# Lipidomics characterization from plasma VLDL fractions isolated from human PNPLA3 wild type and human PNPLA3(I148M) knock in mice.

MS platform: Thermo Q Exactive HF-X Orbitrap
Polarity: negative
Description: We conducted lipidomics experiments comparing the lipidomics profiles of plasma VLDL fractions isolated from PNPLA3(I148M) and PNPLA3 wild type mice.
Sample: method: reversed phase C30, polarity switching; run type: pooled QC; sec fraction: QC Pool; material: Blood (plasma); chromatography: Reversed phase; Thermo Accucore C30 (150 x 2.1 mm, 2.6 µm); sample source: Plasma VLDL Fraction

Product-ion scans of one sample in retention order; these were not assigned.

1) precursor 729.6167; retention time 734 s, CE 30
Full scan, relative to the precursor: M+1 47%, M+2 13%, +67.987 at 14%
              Ion m/z    relative abundance
===========================================
              683.612                    72
              455.462                    49
              377.431                    52
              222.885                   100
              222.872                    88
               65.933                    40
               65.929                    41
               60.932                    39

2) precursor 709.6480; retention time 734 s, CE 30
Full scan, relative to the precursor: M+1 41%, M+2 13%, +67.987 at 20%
              Ion m/z    relative abundance
===========================================
              341.181                   100
              270.175                    95
              248.929                    96
              111.048                    94
               85.990                    97
               82.065                    92

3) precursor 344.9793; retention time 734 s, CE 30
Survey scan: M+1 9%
              Ion m/z    relative abundance
===========================================
              339.009                     4
              292.178                     4
              280.983                   100
              222.011                    11
              221.998                    14
              213.003                     5
              187.160                     5
              168.969                     5
              112.984                    12
               91.086                     5

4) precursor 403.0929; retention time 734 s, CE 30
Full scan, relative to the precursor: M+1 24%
              Ion m/z    relative abundance
===========================================
              400.105                     5
              327.753                     5
              224.891                     8
              158.975                    73
              145.123                     6
              115.920                   100
              112.984                    13
              100.932                    62
               79.115                     5

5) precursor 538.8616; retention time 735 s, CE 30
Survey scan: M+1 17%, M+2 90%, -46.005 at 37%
              Ion m/z    relative abundance
===========================================
              280.200                    16
              221.040                    20
              221.027                   100
              137.828                    17
              112.984                    19
               75.906                    14
               74.989                    15
               69.878                    15
               54.000                    13
               53.967                    14

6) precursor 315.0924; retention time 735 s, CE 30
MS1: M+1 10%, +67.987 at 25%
              Ion m/z    relative abundance
===========================================
              112.984                   100
               93.018                     5
               91.021                    20
               68.994                    25

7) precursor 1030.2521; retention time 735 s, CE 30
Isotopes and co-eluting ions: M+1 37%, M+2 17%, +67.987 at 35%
              Ion m/z    relative abundance
===========================================
              225.025                    21
              224.028                    15
              223.028                    47
              167.037                    26
              166.039                    20
              165.040                   100
              149.009                    26
               93.017                    10
               91.021                    86
               74.989                    18

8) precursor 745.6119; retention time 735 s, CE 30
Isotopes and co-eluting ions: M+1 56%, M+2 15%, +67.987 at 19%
              Ion m/z    relative abundance
===========================================
              467.276                    91
              447.130                    85
              363.231                   100
              165.024                    90
              161.038                    72
              134.135                    70
               78.924                    72
               70.078                    78

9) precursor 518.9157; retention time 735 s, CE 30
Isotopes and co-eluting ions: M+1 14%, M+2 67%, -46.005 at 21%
              Ion m/z    relative abundance
===========================================
              301.530                    34
              225.345                    13
              221.153                   100
              174.329                    13
              156.096                    13
              152.640                    13
              104.735                    14
               74.881                    14
               68.862                    12
               67.294                    14

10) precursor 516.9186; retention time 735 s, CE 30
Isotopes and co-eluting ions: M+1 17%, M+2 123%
              Ion m/z    relative abundance
===========================================
              311.930                    15
              221.146                   100
              167.850                    15
              148.074                    13
              132.138                    14
              112.984                    22
               74.030                    17
               63.918                    13
               63.885                    13

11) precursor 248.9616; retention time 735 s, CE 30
              Ion m/z    relative abundance
===========================================
              154.973                   100
              112.984                    79

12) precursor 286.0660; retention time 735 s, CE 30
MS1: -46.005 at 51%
              Ion m/z    relative abundance
===========================================
              112.984                   100
               68.994                    25

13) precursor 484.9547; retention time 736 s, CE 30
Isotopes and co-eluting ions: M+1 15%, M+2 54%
              Ion m/z    relative abundance
===========================================
              359.819                    38
              322.279                    35
              285.081                    34
              210.995                    29
              153.877                    29
              112.984                   100
               68.073                    29

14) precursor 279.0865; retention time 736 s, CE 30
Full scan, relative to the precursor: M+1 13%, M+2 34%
              Ion m/z    relative abundance
===========================================
              243.110                    85
              215.114                   100
              163.179                    14
              128.009                    49
              118.991                    19
              118.970                    12
               68.963                    14
               68.940                    14
               61.032                    12
               61.026                    12

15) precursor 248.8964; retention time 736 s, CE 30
              Ion m/z    relative abundance
===========================================
              154.973                   100
              112.984                    77

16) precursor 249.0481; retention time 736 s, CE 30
              Ion m/z    relative abundance
===========================================
              249.046                    28
              154.973                   100
              112.984                    76

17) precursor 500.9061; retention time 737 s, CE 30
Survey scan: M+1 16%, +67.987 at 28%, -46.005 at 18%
              Ion m/z    relative abundance
===========================================
              438.333                    16
              317.065                    16
              315.095                    17
              301.985                    16
              221.236                   100
              221.223                    30
              123.957                    16
              112.984                    18
               93.017                    16
               83.089                    18

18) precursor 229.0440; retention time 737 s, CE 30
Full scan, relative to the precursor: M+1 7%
              Ion m/z    relative abundance
===========================================
              196.916                    32
              112.985                   100
               68.994                    26

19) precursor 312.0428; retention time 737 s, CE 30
              Ion m/z    relative abundance
===========================================
              221.048                    10
              112.985                   100
               68.995                    13

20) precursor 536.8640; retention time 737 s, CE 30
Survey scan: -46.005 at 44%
              Ion m/z    relative abundance
===========================================
              342.089                    56
              297.961                    56
              214.915                    51
              192.160                    52
              174.117                    61
              112.985                   100
               65.962                    63
               65.909                    60
               53.034                    54

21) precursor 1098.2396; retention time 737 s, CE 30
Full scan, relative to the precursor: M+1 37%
              Ion m/z    relative abundance
===========================================
              732.986                     8
              193.032                     6
              178.228                     6
              112.985                   100

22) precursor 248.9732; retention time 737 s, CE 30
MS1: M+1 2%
              Ion m/z    relative abundance
===========================================
              248.973                   100
              154.973                     2
              112.985                     1

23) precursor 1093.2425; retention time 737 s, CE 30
              Ion m/z    relative abundance
===========================================
              112.984                   100

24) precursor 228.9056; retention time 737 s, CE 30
              Ion m/z    relative abundance
===========================================
              228.906                    31
              196.916                    38
              112.985                   100
               68.994                    26

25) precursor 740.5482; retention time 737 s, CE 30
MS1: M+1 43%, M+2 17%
              Ion m/z    relative abundance
===========================================
              288.293                   100
              241.217                    61
              152.995                    16

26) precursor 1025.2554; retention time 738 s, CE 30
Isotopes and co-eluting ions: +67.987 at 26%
              Ion m/z    relative abundance
===========================================
              239.059                     4
              223.028                    57
              165.040                   100
              149.009                    27
               91.021                    64
               74.990                    13

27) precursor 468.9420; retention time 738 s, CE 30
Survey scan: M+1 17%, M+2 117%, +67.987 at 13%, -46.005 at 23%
              Ion m/z    relative abundance
===========================================
              418.857                    26
              389.404                    24
              382.467                    29
              313.004                    27
              220.182                    26
              154.903                    24
              149.187                    28
              117.972                    24
              112.984                   100
               68.995                    29

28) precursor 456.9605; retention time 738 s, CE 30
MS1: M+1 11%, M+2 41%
              Ion m/z    relative abundance
===========================================
              439.663                    15
              396.892                    44
              302.905                   100
              243.733                    18
              138.025                    14
              136.825                    16
              112.984                    99
               68.995                    26
               65.990                    14
               55.891                    14

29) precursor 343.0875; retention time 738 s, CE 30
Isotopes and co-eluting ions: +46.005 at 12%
              Ion m/z    relative abundance
===========================================
              225.226                     6
              112.984                   100
               68.994                    24

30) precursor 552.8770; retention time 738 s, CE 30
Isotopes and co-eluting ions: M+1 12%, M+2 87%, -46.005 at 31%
              Ion m/z    relative abundance
===========================================
              517.394                    13
              321.202                    16
              231.798                    14
              227.034                    14
              220.962                   100
              135.009                    12
              133.994                    13
              128.971                    12
              112.984                    14

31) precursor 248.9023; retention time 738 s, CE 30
              Ion m/z    relative abundance
===========================================
              154.973                   100
              112.984                    78

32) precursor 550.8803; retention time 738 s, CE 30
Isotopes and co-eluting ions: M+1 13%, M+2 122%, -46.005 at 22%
              Ion m/z    relative abundance
===========================================
              507.192                    79
              262.069                    76
              215.896                    89
              168.159                    87
              130.070                    71
              115.044                    87
               52.940                    68
               51.915                   100

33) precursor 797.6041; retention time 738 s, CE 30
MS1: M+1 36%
              Ion m/z    relative abundance
===========================================
              557.697                     5
              479.883                     5
              381.840                     4
              346.102                     5
              318.376                     5
              201.063                     4
              112.984                   100
              106.066                     4
               95.016                     5
               68.994                    55

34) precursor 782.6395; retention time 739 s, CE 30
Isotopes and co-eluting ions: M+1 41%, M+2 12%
              Ion m/z    relative abundance
===========================================
              722.618                    51
              168.042                   100
               78.958                    47

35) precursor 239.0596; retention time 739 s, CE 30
              Ion m/z    relative abundance
===========================================
              223.028                   100
               91.021                     7

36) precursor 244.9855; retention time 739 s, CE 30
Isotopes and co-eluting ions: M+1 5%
              Ion m/z    relative abundance
===========================================
              222.213                     4
              180.989                   100
              118.923                    28

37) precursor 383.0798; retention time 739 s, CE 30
              Ion m/z    relative abundance
===========================================
              222.215                     4
              222.202                    15
              112.985                   100
               68.995                    11

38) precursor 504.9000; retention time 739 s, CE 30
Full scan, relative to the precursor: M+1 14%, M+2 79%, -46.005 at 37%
              Ion m/z    relative abundance
===========================================
              454.102                    36
              447.063                    32
              444.200                    44
              345.054                    29
              221.219                   100
              221.203                    95
              177.013                    28
              130.965                    32
              115.919                    35
              102.971                    28

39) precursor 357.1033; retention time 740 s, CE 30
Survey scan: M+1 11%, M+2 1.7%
              Ion m/z    relative abundance
===========================================
              112.984                   100
               68.994                    24

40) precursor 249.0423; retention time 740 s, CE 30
              Ion m/z    relative abundance
===========================================
              154.973                   100
              112.984                    81

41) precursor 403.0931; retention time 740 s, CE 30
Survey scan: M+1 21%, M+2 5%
              Ion m/z    relative abundance
===========================================
              371.660                     5
              308.898                     5
              273.774                     4
              158.975                    73
              115.920                   100
              112.984                    14
              108.978                     4
              100.933                    70
               65.979                     4

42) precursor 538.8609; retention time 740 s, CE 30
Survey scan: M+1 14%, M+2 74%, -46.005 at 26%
              Ion m/z    relative abundance
===========================================
              473.172                    71
              406.789                    80
              250.939                    71
              235.222                    77
              204.127                    74
              112.985                   100
               93.064                    67
               92.130                    71
               73.969                    68
               69.050                    91

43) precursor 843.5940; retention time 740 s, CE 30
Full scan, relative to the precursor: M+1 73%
              Ion m/z    relative abundance
===========================================
              765.607                     6
              676.389                     5
              464.478                     6
              404.950                     5
              361.689                     5
              171.844                     5
              158.975                    53
              115.920                   100
              100.933                    55
               58.980                     5

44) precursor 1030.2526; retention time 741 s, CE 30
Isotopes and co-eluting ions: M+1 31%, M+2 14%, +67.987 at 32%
              Ion m/z    relative abundance
===========================================
              225.025                    19
              224.028                    17
              223.028                    47
              222.051                    30
              167.037                    23
              166.040                    20
              165.040                   100
              149.009                    26
               91.021                    91
               74.990                    16

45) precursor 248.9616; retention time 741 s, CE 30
              Ion m/z    relative abundance
===========================================
              154.973                   100
              112.984                    77

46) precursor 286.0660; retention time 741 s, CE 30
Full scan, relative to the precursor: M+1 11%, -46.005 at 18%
              Ion m/z    relative abundance
===========================================
              221.152                     9
              112.985                   100
               68.994                    23

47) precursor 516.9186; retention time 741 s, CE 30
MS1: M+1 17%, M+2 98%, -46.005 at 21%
              Ion m/z    relative abundance
===========================================
              435.511                    22
              409.271                    20
              221.242                    34
              221.229                   100
              179.823                    20
              173.055                    20
              160.850                    20
              123.094                    20
              112.984                    26
               66.084                    20

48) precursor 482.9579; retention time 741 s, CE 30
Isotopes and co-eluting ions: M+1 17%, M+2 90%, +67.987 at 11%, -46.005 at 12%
              Ion m/z    relative abundance
===========================================
              448.458                    38
              344.862                    39
              299.083                    29
              235.024                    30
              175.212                    36
              159.936                    29
              112.985                   100
               86.074                    29
               63.954                    33

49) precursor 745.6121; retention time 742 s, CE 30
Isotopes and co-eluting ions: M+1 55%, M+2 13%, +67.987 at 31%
              Ion m/z    relative abundance
===========================================
              732.394                    31
              625.818                    30
              582.281                    37
              467.272                    27
              308.166                    31
              222.199                   100
              222.186                    43
              189.918                    27
               78.081                    28
               77.890                    32

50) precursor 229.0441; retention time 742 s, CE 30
              Ion m/z    relative abundance
===========================================
              196.916                    37
              112.984                   100
               68.994                    27

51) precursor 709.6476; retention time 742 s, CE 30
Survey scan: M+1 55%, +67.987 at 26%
              Ion m/z    relative abundance
===========================================
              525.739                    90
              408.934                   100
              392.835                    98
              154.970                    76
              151.862                    87
              143.985                    86
               53.078                    80

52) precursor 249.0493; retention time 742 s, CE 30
              Ion m/z    relative abundance
===========================================
              249.046                    31
              154.973                   100
              112.985                    70

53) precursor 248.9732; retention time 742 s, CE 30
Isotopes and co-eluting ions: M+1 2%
              Ion m/z    relative abundance
===========================================
              248.973                   100
              154.973                     1
              112.984                     1

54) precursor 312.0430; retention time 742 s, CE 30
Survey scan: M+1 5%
              Ion m/z    relative abundance
===========================================
              221.055                     5
              221.041                     5
              112.985                   100
               68.994                    17

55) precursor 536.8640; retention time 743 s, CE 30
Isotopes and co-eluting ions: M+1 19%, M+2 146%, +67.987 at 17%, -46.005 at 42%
              Ion m/z    relative abundance
===========================================
              527.283                    57
              161.015                    55
              112.984                   100
               60.893                    52

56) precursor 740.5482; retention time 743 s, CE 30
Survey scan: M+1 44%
              Ion m/z    relative abundance
===========================================
              288.293                   100
              241.217                    39
              152.995                    11

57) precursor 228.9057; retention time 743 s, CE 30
              Ion m/z    relative abundance
===========================================
              228.906                    24
              196.916                    30
              112.985                   100
               68.994                    26

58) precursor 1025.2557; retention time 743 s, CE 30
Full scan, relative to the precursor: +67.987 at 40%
              Ion m/z    relative abundance
===========================================
              754.518                     7
              734.453                     6
              583.111                     6
              239.059                     6
              223.028                    71
              165.040                   100
              149.009                    32
               93.000                     7
               91.021                    75
               74.990                    15

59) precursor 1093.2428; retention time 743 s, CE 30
              Ion m/z    relative abundance
===========================================
             1054.270                     9
              733.317                     8
              627.967                     8
              344.250                     7
              169.937                     7
              161.115                     7
              114.023                     7
              112.984                   100

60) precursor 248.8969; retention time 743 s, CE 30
              Ion m/z    relative abundance
===========================================
              248.898                    46
              154.973                   100
              112.984                    73

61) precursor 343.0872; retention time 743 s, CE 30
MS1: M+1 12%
              Ion m/z    relative abundance
===========================================
              225.225                     6
              112.984                   100
               68.994                    23

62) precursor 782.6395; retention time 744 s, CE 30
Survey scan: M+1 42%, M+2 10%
              Ion m/z    relative abundance
===========================================
              722.618                    43
              220.974                    12
              168.042                   100
              122.984                     6
               78.958                    52

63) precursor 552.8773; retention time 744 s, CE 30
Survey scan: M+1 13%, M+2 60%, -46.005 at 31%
              Ion m/z    relative abundance
===========================================
              470.241                    15
              448.004                    12
              251.300                    14
              249.737                    12
              220.982                   100
              213.815                    11
              156.114                    12
              112.985                    26
               68.995                    12

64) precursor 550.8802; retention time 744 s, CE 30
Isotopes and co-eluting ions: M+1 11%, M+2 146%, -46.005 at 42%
              Ion m/z    relative abundance
===========================================
              499.933                    35
              409.434                    38
              316.364                    32
              233.216                    33
              224.766                    32
              224.754                   100
              222.215                    30
              112.984                    48
               80.965                    33
               68.995                    36

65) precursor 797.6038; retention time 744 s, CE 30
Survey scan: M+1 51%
              Ion m/z    relative abundance
===========================================
              729.698                     5
              644.634                     5
              538.420                     4
              412.164                     5
              243.924                     5
              233.776                     5
              138.147                     4
              136.011                     5
              112.984                   100
               68.994                    41

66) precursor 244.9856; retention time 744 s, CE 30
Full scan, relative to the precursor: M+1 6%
              Ion m/z    relative abundance
===========================================
              180.989                   100
              118.923                    19

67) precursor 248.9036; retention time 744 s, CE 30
              Ion m/z    relative abundance
===========================================
              154.973                   100
              112.985                    86

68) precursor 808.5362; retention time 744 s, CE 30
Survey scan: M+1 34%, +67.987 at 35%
              Ion m/z    relative abundance
===========================================
              683.709                    14
              628.712                    13
              577.623                    13
              468.167                    12
              467.269                    13
              288.293                   100
              276.822                    13
              241.217                    41
               78.980                    12
               61.092                    12

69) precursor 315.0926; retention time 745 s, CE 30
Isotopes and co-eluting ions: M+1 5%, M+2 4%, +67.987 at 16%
              Ion m/z    relative abundance
===========================================
              112.985                   100
               68.994                    22

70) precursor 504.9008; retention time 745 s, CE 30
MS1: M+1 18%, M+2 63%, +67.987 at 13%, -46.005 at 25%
              Ion m/z    relative abundance
===========================================
              221.235                    16
              221.210                   100
              221.198                    16
              201.070                    14
              185.850                    16
              133.858                    13
              126.972                    15
               81.996                    14

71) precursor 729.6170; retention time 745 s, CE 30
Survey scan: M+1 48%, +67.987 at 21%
              Ion m/z    relative abundance
===========================================
              683.613                    34
              608.063                    35
              583.243                    32
              515.178                    33
              347.399                    36
              299.982                    31
              236.207                    37
              222.011                    53
              221.998                   100
              108.875                    34

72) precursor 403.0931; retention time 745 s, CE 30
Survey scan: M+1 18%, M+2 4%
              Ion m/z    relative abundance
===========================================
              221.999                    12
              221.986                     5
              158.975                    63
              115.920                   100
              100.932                    75

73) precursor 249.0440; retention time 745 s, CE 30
              Ion m/z    relative abundance
===========================================
              154.973                   100
              112.984                    74

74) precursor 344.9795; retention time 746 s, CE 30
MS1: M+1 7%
              Ion m/z    relative abundance
===========================================
              280.983                   100
              238.149                     5
              224.890                    15
              217.135                     5
              141.838                     6
              128.121                     5
              112.985                    17
               68.994                     8
               63.907                     5
               57.005                     5

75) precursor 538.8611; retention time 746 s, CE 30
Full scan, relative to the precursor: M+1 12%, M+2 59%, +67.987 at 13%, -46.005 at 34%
              Ion m/z    relative abundance
===========================================
              536.107                    48
              495.300                    55
              443.106                    49
              368.912                    48
              171.204                    55
              112.984                   100
               94.127                    54
               89.869                    56
               54.031                    41

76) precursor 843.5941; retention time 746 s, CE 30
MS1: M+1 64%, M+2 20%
              Ion m/z    relative abundance
===========================================
              730.785                     8
              319.146                     7
              312.031                     7
              224.832                    16
              224.160                     8
              158.975                    62
              154.036                     7
              139.858                     6
              115.920                   100
              100.933                    78

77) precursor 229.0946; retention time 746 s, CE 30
              Ion m/z    relative abundance
===========================================
              196.915                    17
              112.985                   100
               68.995                    27

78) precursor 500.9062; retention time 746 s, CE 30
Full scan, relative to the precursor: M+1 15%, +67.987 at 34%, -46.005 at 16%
              Ion m/z    relative abundance
===========================================
              481.785                    86
              324.318                    90
              275.249                    87
              236.208                    79
              224.834                    78
              171.054                    97
               93.017                   100

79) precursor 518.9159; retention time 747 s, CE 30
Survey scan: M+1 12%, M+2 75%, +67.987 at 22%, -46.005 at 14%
              Ion m/z    relative abundance
===========================================
              436.398                    12
              221.233                   100
              172.955                    13
               96.986                    13
               65.943                    14

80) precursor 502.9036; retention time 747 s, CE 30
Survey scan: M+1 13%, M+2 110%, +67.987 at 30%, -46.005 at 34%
              Ion m/z    relative abundance
===========================================
              288.065                    95
              255.283                   100
              203.057                    83
              131.168                    88
              127.829                    84
              115.920                    91
               88.013                    76
               59.962                    84

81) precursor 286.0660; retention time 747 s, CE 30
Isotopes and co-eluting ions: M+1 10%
              Ion m/z    relative abundance
===========================================
              221.158                    10
              221.145                     4
              183.913                     7
              112.985                   100
              106.985                     5
               68.995                    21

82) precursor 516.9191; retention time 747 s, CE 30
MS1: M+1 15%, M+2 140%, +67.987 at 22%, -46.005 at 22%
              Ion m/z    relative abundance
===========================================
              471.150                    18
              273.983                    20
              248.237                    18
              224.830                    19
              221.153                    47
              221.138                   100
              173.820                    18
               93.013                    22
               85.912                    18
               52.035                    19

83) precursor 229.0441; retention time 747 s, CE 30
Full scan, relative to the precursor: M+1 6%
              Ion m/z    relative abundance
===========================================
              196.916                    20
              112.984                   100
               68.994                    27

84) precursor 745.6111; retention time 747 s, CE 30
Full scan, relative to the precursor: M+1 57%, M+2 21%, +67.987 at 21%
              Ion m/z    relative abundance
===========================================
              626.552                    93
              476.924                    99
              454.940                    98
              446.719                    98
              372.034                   100
              270.821                    98
              225.109                    97
              166.082                    94
              104.906                    87
               59.006                    93

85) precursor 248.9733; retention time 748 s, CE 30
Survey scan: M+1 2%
              Ion m/z    relative abundance
===========================================
              248.973                   100
              154.973                     1
              112.984                     1

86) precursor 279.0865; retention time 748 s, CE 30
              Ion m/z    relative abundance
===========================================
              243.110                    73
              215.115                    74
              158.883                    22
              128.009                   100
              127.840                    24
              118.991                    41
              112.984                    41
              112.923                    27
               92.059                    21
               57.039                    20

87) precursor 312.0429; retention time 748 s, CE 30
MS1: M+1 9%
              Ion m/z    relative abundance
===========================================
              222.195                    11
              112.984                   100
               68.994                    17

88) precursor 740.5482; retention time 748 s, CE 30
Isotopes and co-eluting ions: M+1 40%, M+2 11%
              Ion m/z    relative abundance
===========================================
              288.293                   100
              241.217                    40
              152.995                    12

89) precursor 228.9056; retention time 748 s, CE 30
              Ion m/z    relative abundance
===========================================
              228.906                    12
              196.916                    21
              112.985                   100
               68.994                    26

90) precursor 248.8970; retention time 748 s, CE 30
              Ion m/z    relative abundance
===========================================
              154.973                   100
              112.985                    86

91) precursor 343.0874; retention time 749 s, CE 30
              Ion m/z    relative abundance
===========================================
              112.985                   100
               68.995                    22

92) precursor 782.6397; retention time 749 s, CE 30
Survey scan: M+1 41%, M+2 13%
              Ion m/z    relative abundance
===========================================
              728.291                     5
              722.618                    39
              519.823                     5
              174.187                     5
              168.042                   100
               86.929                     4
               78.958                    59

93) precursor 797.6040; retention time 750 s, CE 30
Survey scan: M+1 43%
              Ion m/z    relative abundance
===========================================
              506.377                     6
              225.125                     7
              205.907                     6
              125.054                     7
              112.984                   100
              107.055                     6
               87.028                     5
               68.995                    46

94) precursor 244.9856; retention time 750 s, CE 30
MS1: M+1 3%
              Ion m/z    relative abundance
===========================================
              180.989                   100
              118.923                    13

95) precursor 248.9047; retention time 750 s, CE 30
              Ion m/z    relative abundance
===========================================
              248.903                    60
              154.973                   100
              112.985                    73

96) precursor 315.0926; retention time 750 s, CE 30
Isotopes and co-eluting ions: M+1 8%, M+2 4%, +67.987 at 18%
              Ion m/z    relative abundance
===========================================
              112.985                   100
               68.994                    27

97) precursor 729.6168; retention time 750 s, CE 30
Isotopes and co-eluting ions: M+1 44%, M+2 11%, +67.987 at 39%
              Ion m/z    relative abundance
===========================================
              612.539                    94
              572.485                    93
              496.124                   100
              379.108                    92
              272.956                    86
              272.716                    84
              229.176                    87
              184.219                    96
              136.096                    87
               79.896                    93

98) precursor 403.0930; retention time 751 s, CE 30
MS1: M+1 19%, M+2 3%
              Ion m/z    relative abundance
===========================================
              351.157                     4
              222.001                    10
              221.987                    11
              158.975                    72
              128.153                     4
              115.920                   100
              112.984                    11
              100.932                    64

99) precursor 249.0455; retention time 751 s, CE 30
              Ion m/z    relative abundance
===========================================
              154.973                   100
              112.985                    73

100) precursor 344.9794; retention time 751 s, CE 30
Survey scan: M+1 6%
              Ion m/z    relative abundance
===========================================
              280.983                   100
              224.038                     6
              112.984                    31
               98.968                     9
               68.994                    13
               57.911                     5

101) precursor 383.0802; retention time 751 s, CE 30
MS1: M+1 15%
              Ion m/z    relative abundance
===========================================
              222.206                    12
              222.191                     7
              112.984                   100
               68.994                    12

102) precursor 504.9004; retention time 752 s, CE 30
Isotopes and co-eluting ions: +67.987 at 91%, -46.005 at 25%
              Ion m/z    relative abundance
===========================================
              413.446                    33
              273.700                    33
              226.945                    34
              223.417                   100
              127.621                    33
              103.649                    32
               82.747                    34
               74.772                    35
               71.498                    31
               65.764                    33

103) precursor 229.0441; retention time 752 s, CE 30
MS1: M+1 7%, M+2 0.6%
              Ion m/z    relative abundance
===========================================
              196.915                     9
              112.985                   100
               68.995                    27

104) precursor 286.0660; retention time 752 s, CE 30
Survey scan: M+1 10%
              Ion m/z    relative abundance
===========================================
              112.985                   100
               68.995                    20

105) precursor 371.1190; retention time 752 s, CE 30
              Ion m/z    relative abundance
===========================================
              221.140                    24
              112.984                   100
               68.994                    21

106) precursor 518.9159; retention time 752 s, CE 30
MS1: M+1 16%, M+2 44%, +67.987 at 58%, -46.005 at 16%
              Ion m/z    relative abundance
===========================================
              491.353                    32
              311.772                    32
              223.781                   100
              147.077                    34
              146.963                    27
              132.054                    30
              102.117                    30
               96.097                    32
               59.067                    27
               54.990                    30

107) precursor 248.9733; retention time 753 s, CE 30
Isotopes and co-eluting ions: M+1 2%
              Ion m/z    relative abundance
===========================================
              248.973                   100
              154.973                     1
              112.984                     1

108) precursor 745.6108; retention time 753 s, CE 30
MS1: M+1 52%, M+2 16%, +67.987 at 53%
              Ion m/z    relative abundance
===========================================
              617.136                   100
              449.084                    73
              322.700                    76
              252.949                    72
              236.902                    73
               79.016                    83

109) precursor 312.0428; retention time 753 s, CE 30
              Ion m/z    relative abundance
===========================================
              112.985                   100
               68.994                    16

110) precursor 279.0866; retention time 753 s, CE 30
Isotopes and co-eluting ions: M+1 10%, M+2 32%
              Ion m/z    relative abundance
===========================================
              275.289                    12
              258.981                    18
              243.122                    14
              243.110                    84
              215.114                   100
              128.009                    58
              118.991                    16
               78.975                    16
               56.915                    12

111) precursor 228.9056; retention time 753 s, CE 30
              Ion m/z    relative abundance
===========================================
              228.906                     6
              196.915                     7
              112.984                   100
               68.995                    27

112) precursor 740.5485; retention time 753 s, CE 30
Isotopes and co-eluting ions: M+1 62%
              Ion m/z    relative abundance
===========================================
              541.586                     9
              521.347                     8
              430.841                     9
              390.855                     9
              288.293                   100
              241.217                    57
              142.988                     8
              135.054                     8
              118.887                     9
               89.031                    10

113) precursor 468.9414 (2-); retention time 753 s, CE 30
              Ion m/z    relative abundance
===========================================
              409.307                    20
              340.647                    21
              221.445                   100
              221.430                    26
              220.449                    19
              112.984                    78
               89.326                    22
               81.753                    19
               69.420                    20
               68.995                    28

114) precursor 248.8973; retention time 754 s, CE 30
              Ion m/z    relative abundance
===========================================
              154.973                   100
              112.984                    91

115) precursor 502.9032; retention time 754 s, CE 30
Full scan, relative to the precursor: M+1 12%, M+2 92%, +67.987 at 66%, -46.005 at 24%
              Ion m/z    relative abundance
===========================================
              423.034                    80
              276.964                    75
              257.320                    81
              239.272                    72
              155.102                    75
              148.052                    65
              112.985                   100
               68.042                    85
               60.915                    77
               53.980                    66

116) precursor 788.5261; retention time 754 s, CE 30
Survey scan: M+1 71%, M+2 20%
              Ion m/z    relative abundance
===========================================
              567.575                    27
              505.252                    27
              465.398                    26
              374.399                    28
              327.233                    38
              283.243                    35
              281.249                   100
              228.744                    25
              201.973                    26
              111.081                    26

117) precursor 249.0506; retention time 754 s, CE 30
              Ion m/z    relative abundance
===========================================
              154.973                   100
              112.984                    81

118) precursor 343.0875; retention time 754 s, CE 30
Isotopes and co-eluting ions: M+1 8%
              Ion m/z    relative abundance
===========================================
              112.984                   100
               68.994                    27
